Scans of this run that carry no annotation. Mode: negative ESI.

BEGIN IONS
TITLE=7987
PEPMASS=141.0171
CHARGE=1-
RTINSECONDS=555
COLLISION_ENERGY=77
59.0139 999
END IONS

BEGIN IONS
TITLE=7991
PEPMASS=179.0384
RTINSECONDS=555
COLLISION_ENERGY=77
41.4831 999
END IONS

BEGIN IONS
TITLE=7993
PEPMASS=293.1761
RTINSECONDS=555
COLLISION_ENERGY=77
67.9736 83
68.9051 83
148.0835 86
192.1175 88
220.1480 526
221.1550 999
236.1053 555
248.9036 79
END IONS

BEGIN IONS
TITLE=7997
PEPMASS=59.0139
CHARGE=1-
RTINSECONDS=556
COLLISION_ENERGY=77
48.9855 301
59.0139 999
END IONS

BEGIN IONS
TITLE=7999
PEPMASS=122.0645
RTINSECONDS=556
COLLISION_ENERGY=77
76.0316 999
122.0647 226
END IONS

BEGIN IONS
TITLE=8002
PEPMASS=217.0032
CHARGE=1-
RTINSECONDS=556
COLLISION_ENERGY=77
59.0140 999
125.0559 32
174.9928 280
217.0037 74
END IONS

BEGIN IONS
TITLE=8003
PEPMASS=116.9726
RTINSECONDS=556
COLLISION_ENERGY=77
54.0510 510
59.0140 999
59.0503 465
70.9507 468
73.0297 920
83.9978 510
END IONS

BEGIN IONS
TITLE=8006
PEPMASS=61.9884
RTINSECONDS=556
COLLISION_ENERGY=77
45.9935 75
61.9885 999
END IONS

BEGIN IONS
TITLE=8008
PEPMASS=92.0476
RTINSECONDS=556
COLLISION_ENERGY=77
40.4528 31
49.4940 28
55.0083 30
56.3242 34
62.2055 36
66.3803 32
92.0476 999
END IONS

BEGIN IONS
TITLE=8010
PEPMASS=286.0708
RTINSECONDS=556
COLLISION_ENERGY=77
76.0315 300
122.0645 999
123.1349 99
198.0846 119
END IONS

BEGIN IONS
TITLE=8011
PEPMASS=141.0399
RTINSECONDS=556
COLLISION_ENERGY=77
59.0139 999
END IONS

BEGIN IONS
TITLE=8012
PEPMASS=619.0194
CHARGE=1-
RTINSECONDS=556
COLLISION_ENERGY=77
102.7549 64
119.7868 49
127.0013 637
141.0171 999
163.2763 60
165.3029 59
209.0042 81
END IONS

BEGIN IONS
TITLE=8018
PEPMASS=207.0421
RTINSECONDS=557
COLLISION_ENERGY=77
61.9884 999
76.0316 82
77.0140 32
122.0651 76
END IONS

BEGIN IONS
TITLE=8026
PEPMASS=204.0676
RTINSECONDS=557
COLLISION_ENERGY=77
76.0315 753
122.0646 999
END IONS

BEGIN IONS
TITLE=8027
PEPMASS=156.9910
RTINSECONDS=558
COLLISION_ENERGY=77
59.0139 999
87.9352 56
92.9706 47
112.9224 63
END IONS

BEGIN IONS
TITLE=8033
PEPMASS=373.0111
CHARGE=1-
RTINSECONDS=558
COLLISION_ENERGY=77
52.0633 43
59.0139 957
127.0014 999
141.0172 743
260.2362 49
328.6677 43
END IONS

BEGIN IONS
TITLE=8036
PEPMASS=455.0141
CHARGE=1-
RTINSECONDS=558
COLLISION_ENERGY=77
59.0139 999
127.0013 856
141.0172 722
282.9962 72
326.1065 71
END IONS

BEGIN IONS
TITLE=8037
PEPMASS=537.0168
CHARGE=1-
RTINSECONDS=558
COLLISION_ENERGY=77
59.0139 837
103.0154 78
127.0012 766
141.0171 999
251.0136 73
410.1236 77
END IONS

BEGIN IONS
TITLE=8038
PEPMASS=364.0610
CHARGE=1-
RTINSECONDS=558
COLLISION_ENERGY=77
51.9331 146
74.0249 126
118.0511 999
225.8317 135
END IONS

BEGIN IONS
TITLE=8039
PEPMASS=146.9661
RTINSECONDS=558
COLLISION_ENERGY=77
44.2118 31
45.9936 50
61.9884 999
END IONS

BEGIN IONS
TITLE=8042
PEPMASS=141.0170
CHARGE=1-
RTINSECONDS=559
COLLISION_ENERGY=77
59.0139 999
END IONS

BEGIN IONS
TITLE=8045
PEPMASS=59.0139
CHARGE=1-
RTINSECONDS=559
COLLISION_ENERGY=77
48.4331 429
59.0138 999
END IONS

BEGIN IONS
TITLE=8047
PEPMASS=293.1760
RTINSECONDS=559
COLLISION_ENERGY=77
192.1158 114
220.1477 516
221.1550 999
236.1052 535
END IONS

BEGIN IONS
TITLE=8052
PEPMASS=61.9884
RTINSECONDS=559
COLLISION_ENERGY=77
45.9935 77
61.9885 999
END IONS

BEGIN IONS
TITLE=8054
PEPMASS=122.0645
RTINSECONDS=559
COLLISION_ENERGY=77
76.0316 999
122.0645 207
END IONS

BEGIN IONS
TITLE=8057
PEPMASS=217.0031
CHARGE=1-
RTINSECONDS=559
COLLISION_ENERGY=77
59.0139 999
60.0502 37
131.8458 33
174.9928 309
217.0040 81
END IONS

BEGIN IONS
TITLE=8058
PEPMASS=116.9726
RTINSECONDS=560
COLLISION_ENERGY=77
47.0374 490
59.0141 999
72.9106 389
73.0296 683
87.1052 431
END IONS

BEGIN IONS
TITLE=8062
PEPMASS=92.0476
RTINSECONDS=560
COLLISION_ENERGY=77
45.5183 27
54.4825 31
59.9481 30
65.1377 30
92.0477 999
END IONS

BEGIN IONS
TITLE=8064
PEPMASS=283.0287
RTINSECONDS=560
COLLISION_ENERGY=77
59.0138 999
157.0362 135
201.0253 610
241.2906 134
END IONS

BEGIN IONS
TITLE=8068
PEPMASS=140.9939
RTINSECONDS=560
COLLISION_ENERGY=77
59.0139 999
END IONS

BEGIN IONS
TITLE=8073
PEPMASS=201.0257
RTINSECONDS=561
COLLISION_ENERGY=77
59.0139 999
119.0172 66
157.0361 59
201.0253 34
END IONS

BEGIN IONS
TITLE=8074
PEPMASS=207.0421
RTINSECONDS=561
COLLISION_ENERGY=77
61.9885 999
76.0315 48
122.0645 97
END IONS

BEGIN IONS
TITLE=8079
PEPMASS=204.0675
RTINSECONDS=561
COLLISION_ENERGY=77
76.0316 604
122.0646 999
END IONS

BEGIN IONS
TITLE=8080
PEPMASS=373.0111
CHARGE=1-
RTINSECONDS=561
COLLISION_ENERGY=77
59.0140 999
127.0015 847
141.0173 698
159.9106 66
230.0355 63
328.2339 75
349.1714 72
END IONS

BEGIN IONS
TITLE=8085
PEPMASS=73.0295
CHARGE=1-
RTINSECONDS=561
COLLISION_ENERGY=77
49.0129 80
73.0296 999
END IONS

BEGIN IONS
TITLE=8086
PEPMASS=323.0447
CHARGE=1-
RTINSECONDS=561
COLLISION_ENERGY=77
76.9704 164
103.9265 71
110.9146 70
154.9479 95
280.9983 999
299.0089 584
END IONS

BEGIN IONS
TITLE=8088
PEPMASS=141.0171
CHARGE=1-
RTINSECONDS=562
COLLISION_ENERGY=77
59.0139 999
END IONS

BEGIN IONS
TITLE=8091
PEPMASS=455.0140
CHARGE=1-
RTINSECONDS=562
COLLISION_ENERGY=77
50.9566 98
59.0139 999
127.0014 730
141.0170 847
170.2123 104
238.9683 97
384.6816 114
END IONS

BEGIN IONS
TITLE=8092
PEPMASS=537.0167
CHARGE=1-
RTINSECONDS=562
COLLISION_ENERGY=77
59.0139 750
72.0230 85
105.1058 92
127.0012 743
141.0169 999
160.0777 85
247.0038 105
305.0673 98
402.9279 95
END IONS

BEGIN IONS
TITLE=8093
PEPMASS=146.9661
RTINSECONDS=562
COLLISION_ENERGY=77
45.9935 45
61.9884 999
END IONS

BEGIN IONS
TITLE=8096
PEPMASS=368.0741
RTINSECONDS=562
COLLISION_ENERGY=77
76.0316 326
101.0247 175
122.0645 999
295.8942 155
END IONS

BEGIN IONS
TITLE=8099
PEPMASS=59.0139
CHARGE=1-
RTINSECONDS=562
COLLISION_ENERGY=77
41.0662 216
59.0138 999
END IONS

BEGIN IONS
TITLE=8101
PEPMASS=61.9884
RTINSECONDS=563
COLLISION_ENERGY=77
45.9935 83
61.9884 999
END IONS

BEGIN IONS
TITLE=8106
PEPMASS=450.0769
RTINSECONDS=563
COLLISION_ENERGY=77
60.2713 113
72.5260 106
77.6674 103
88.7646 95
122.0646 999
204.0668 189
211.8182 100
END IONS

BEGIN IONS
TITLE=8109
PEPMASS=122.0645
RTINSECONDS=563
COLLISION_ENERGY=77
76.0315 999
122.0646 191
END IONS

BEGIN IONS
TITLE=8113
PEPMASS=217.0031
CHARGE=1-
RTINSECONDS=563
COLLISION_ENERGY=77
55.0856 32
59.0139 999
174.9925 268
217.0033 81
END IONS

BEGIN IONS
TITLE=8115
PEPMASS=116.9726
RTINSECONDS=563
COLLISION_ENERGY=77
48.9485 421
59.0140 999
73.0299 670
90.8981 383
99.9261 598
END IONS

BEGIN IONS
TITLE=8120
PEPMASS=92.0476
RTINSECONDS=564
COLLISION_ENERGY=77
57.6666 40
63.8175 46
65.0147 68
92.0476 999
END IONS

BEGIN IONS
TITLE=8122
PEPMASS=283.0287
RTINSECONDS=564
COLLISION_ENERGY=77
59.0138 999
152.1943 117
201.0264 549
END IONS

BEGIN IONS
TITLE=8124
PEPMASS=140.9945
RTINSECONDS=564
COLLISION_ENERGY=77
59.0139 999
END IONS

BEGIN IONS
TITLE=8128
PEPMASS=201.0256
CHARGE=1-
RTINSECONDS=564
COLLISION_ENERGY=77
59.0139 999
119.0178 31
157.0359 74
201.0259 55
END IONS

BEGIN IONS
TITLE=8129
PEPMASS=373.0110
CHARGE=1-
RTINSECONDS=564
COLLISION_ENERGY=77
56.9846 104
59.0139 999
127.0014 670
141.0169 701
291.2313 123
END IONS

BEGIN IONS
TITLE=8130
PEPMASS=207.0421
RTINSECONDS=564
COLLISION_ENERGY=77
61.9884 999
76.0320 61
122.0648 93
END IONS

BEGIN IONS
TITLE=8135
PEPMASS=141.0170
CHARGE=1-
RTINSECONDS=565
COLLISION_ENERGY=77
59.0139 999
END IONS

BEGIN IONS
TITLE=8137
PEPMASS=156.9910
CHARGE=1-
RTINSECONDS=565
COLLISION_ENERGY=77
59.0139 999
73.0088 33
112.9232 55
END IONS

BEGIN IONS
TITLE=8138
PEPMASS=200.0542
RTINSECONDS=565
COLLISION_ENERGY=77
70.8012 59
74.0248 678
118.0509 999
186.4145 67
END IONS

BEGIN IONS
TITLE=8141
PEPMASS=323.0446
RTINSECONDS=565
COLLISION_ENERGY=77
76.9701 145
149.8075 93
154.9475 125
178.9838 114
238.9496 122
280.9972 999
299.0092 673
END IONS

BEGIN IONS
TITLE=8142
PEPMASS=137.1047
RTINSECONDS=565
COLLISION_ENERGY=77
70.0245 75
94.9809 164
137.1048 999
END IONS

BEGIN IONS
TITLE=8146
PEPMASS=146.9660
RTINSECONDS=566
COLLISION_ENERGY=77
45.9935 55
61.9885 999
END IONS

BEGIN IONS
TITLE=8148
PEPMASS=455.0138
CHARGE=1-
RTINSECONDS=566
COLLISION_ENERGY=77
50.2185 204
53.4556 194
53.8430 217
58.6877 207
59.0139 999
71.4525 223
127.0018 718
141.0172 783
END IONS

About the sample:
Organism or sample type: Escherichia coli
MS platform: Thermo Orbitrap Exploris 240
Preparation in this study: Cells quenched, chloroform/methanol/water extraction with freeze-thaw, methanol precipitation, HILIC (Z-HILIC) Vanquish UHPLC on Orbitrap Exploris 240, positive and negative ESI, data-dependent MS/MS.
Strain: clinical isolate
Material: bacterial cell pellet
Time: 4 h
Dose: 4x MIC
Title: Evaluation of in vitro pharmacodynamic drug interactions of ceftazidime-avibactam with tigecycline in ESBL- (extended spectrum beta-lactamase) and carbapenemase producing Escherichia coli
